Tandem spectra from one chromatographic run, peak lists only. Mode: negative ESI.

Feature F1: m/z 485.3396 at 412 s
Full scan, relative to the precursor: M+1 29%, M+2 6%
strong (>30%): 288.293
medium (5-30%): 289.296 485.339 196.038
weak (<5%): 287.286 283.110 290.299 214.049 140.011

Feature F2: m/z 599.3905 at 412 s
strong (>30%): 283.265 152.995 241.012 315.049 419.258
medium (5-30%): 284.268 599.392 420.262 316.053
weak (<5%): 242.016 223.001 153.999 285.271 317.053 437.269 283.352 333.059 243.016

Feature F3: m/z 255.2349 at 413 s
strong (>30%): 255.234
weak (<5%): 237.223 240.242 238.224

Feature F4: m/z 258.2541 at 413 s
strong (>30%): 258.252
weak (<5%): 240.240

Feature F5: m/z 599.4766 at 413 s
strong (>30%): 283.265 152.995 241.012 315.049 419.258
medium (5-30%): 284.268 420.261 316.053 242.016 599.478
weak (<5%): 223.001 285.271 153.999 283.333 333.060 317.053 283.352 437.267

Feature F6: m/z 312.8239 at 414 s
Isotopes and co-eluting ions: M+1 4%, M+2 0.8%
strong (>30%): 255.233 126.905
medium (5-30%): 256.236
weak (<5%): 271.052

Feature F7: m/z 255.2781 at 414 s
strong (>30%): 255.276 237.223 240.242

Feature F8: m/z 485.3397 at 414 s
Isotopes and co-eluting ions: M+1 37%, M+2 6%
strong (>30%): 288.293 283.111
medium (5-30%): 289.296 485.339 196.038
weak (<5%): 287.286 290.299 214.048 140.012

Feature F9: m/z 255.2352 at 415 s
strong (>30%): 255.233
weak (<5%): 237.223 240.241

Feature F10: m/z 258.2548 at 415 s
strong (>30%): 258.252
weak (<5%): 240.240

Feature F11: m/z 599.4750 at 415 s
strong (>30%): 283.264 152.995 241.012 315.049
medium (5-30%): 419.257 284.268 420.260
weak (<5%): 599.479 242.015 316.053 153.999 223.001 285.271 437.267 317.055 259.023 333.060 283.351

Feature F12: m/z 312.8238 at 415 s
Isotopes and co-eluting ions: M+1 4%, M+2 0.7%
strong (>30%): 126.905 255.233
medium (5-30%): 256.236 271.052
weak (<5%): 227.061 199.030 229.040 126.981

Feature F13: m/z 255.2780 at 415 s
strong (>30%): 237.222

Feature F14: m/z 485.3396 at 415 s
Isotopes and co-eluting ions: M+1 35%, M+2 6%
strong (>30%): 283.111 288.293
medium (5-30%): 289.296
weak (<5%): 485.339 196.038 287.286 283.219 283.199 290.299 283.239 214.048

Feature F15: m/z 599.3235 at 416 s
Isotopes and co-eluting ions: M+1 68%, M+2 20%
strong (>30%): 599.322 283.264
medium (5-30%): 152.995 241.012 315.049 419.257 284.268
weak (<5%): 420.261 242.016 316.052 285.271 223.002 153.999

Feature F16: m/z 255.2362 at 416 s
strong (>30%): 255.233
weak (<5%): 237.223 240.241

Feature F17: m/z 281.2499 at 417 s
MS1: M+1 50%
strong (>30%): 281.249
medium (5-30%): 267.079 268.086
weak (<5%): 269.088

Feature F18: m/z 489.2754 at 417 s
strong (>30%): 283.111
medium (5-30%): 284.114
weak (<5%): 285.116 489.279 283.199 283.219 283.156 283.238

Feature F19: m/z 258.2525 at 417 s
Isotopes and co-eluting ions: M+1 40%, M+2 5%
strong (>30%): 258.252
weak (<5%): 240.239 154.948 200.996 126.904

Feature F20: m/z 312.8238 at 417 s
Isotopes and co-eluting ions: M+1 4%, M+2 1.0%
strong (>30%): 126.905 255.233
medium (5-30%): 271.051 256.237
weak (<5%): 227.062 199.029 126.969 126.981 185.051 172.019

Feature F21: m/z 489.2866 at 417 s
strong (>30%): 283.111
medium (5-30%): 284.114
weak (<5%): 285.117 283.199 283.219 283.239

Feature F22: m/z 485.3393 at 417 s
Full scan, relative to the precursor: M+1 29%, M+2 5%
strong (>30%): 283.111
medium (5-30%): 288.293 289.296
weak (<5%): 485.339 196.038 283.219 283.199 287.286 283.239

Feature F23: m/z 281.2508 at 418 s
strong (>30%): 281.249
medium (5-30%): 267.079
weak (<5%): 268.086

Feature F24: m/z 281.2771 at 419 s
strong (>30%): 267.080 268.087
medium (5-30%): 126.905

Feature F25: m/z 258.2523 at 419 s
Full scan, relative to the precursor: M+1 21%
strong (>30%): 258.252
weak (<5%): 99.927 119.050 126.905 244.087 100.040 180.078 200.037 151.074 161.869 154.948 198.005 128.101 163.947 200.938 117.037 230.028

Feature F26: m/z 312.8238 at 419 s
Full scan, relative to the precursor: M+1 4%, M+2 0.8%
strong (>30%): 126.905
medium (5-30%): 255.233 271.052
weak (<5%): 227.062 256.234 199.031 126.970 126.981 229.042 173.999

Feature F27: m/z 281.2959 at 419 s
strong (>30%): 281.297 267.079 268.086
medium (5-30%): 126.905

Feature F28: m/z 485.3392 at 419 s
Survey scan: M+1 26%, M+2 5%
strong (>30%): 283.111
medium (5-30%): 288.293
weak (<5%): 289.296 485.339 196.038 283.199

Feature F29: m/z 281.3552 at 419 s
strong (>30%): 267.079 268.087

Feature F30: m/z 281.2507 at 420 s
strong (>30%): 281.249
weak (<5%): 267.080 268.087 263.238 126.905

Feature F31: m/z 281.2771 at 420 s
strong (>30%): 267.079 268.087

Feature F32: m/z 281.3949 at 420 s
strong (>30%): 267.079 268.085

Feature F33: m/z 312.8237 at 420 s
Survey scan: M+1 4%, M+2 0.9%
strong (>30%): 126.905
medium (5-30%): 271.052 255.233
weak (<5%): 227.061 199.030 256.235 173.998 229.040 126.981 126.969 272.054 172.020

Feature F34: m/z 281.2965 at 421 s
strong (>30%): 281.297 267.079 268.087

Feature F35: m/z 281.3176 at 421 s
strong (>30%): 281.318 267.078 268.088

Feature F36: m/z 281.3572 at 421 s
strong (>30%): 267.080 268.087

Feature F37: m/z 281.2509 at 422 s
strong (>30%): 281.249
weak (<5%): 267.080 268.085 263.238

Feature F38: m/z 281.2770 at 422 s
strong (>30%): 267.079 268.086

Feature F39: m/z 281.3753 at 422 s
strong (>30%): 267.080 268.085 126.905

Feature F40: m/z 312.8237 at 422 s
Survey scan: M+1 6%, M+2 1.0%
strong (>30%): 126.905
medium (5-30%): 271.051
weak (<5%): 255.232 227.062 199.030 229.042 172.019 126.981 173.998 256.237

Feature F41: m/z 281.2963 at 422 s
strong (>30%): 281.294 267.079
medium (5-30%): 268.088

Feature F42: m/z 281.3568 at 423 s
strong (>30%): 267.080 268.086

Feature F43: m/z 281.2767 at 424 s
strong (>30%): 267.079 126.905

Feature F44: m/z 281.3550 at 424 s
strong (>30%): 267.080 268.087 126.905

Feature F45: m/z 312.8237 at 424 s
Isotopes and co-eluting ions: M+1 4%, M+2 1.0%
strong (>30%): 126.905
medium (5-30%): 271.051
weak (<5%): 255.233 199.031 227.061 126.981 229.042

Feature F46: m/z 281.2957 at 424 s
strong (>30%): 267.080 268.087

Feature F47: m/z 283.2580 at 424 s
strong (>30%): 283.259
medium (5-30%): 267.079 126.904
weak (<5%): 268.089 264.240 160.051 269.092 228.027 194.984 127.017 181.034 227.007

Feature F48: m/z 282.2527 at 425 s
strong (>30%): 282.252
weak (<5%): 126.905 223.029 267.080 268.083

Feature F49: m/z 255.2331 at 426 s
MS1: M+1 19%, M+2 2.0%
strong (>30%): 255.233
weak (<5%): 197.005 133.960 122.025 198.192 173.013 199.002 195.042 135.082 225.041 179.142 194.939 205.907 99.007 135.043 118.927 99.927 213.191

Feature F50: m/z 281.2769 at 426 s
strong (>30%): 268.086 267.078 126.904 223.031

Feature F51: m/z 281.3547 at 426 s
strong (>30%): 126.904 267.078 223.027 268.086
medium (5-30%): 263.236

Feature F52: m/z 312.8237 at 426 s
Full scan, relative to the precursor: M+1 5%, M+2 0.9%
strong (>30%): 126.905
medium (5-30%): 271.052
weak (<5%): 255.233 199.030 227.061 229.040 126.981 172.019 272.055

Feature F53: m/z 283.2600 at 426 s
strong (>30%): 283.261
medium (5-30%): 126.905 267.082 268.087 223.027
weak (<5%): 147.986 101.060 255.234 225.033 243.912 251.051 121.959 268.055 253.065 269.087 156.075 160.209 238.968

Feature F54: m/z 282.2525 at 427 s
strong (>30%): 282.252
medium (5-30%): 267.078 223.028 126.905 268.084
weak (<5%): 224.030 264.239 241.999

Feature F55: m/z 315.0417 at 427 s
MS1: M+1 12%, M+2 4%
strong (>30%): 271.052 315.041 255.233
medium (5-30%): 199.030 227.060 229.042 272.055 256.238 126.905 173.999 258.250 172.019 211.029 200.036
weak (<5%): 185.013 257.037 228.069 185.050

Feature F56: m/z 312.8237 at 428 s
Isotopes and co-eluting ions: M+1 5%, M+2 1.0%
strong (>30%): 126.905
medium (5-30%): 271.052
weak (<5%): 255.234 227.062 199.030 126.981 229.040 172.020 126.967

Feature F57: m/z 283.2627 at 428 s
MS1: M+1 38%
strong (>30%): 283.264 126.904
medium (5-30%): 267.077 223.029 224.029 268.083
weak (<5%): 152.036 179.143 227.049 197.184 181.977 190.964 163.003 199.080 222.123 186.055 181.123 181.160

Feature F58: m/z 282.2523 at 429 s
strong (>30%): 282.253
medium (5-30%): 126.905 223.028 267.081 268.085
weak (<5%): 206.997 225.027 108.011 263.235 161.892 263.045 167.970 253.806 181.162 167.878 249.150 246.982 267.052

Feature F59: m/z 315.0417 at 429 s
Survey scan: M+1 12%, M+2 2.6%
strong (>30%): 271.051 315.042 255.234
medium (5-30%): 227.062 272.056 126.904 258.251 173.998 199.031 211.030 172.020 256.234 229.041
weak (<5%): 185.014 181.056 202.050 257.240 271.212

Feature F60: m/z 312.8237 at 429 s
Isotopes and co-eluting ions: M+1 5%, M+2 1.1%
strong (>30%): 126.905
medium (5-30%): 271.052
weak (<5%): 255.233 227.061 199.030 126.981 272.053 229.040
